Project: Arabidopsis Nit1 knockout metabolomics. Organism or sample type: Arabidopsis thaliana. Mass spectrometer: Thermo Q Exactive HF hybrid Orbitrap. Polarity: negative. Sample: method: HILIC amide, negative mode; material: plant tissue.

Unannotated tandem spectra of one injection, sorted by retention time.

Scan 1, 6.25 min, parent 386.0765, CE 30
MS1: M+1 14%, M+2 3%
[194.0487,100]

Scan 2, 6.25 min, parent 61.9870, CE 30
[61.9870,100]

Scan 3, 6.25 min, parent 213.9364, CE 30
[66.9648,100]
[103.5522,49]
[148.1124,99]
[161.7558,61]

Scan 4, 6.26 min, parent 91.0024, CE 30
[50.5196,98]
[75.9674,100]
[79.3440,91]

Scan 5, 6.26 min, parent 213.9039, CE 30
[65.9026,50]
[66.9647,100]
[78.0998,45]
[146.0964,45]
[148.1121,93]
[175.0641,58]

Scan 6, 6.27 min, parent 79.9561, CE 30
[50.8766,2]
[59.2551,2]
[70.3385,2]
[79.9561,100]

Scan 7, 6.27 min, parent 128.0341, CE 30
[51.0266,1]
[56.9641,1]
[59.0540,1]
[128.0342,100]

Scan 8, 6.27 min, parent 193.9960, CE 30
[79.9561,100]
[80.9637,7]
[106.9797,16]

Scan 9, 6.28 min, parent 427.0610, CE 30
[194.0487,100]
[427.0604,3]

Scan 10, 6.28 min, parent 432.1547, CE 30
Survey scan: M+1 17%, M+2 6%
[194.0487,100]

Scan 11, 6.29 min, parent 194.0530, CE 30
[79.9561,100]
[106.9797,15]

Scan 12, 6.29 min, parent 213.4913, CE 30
[63.9613,17]
[64.9689,100]
[66.9649,32]
[78.9832,15]
[81.9190,18]
[97.9642,15]
[147.1002,28]
[148.1127,19]
[149.1156,100]
[177.9019,26]
[198.0627,17]
[205.1460,18]
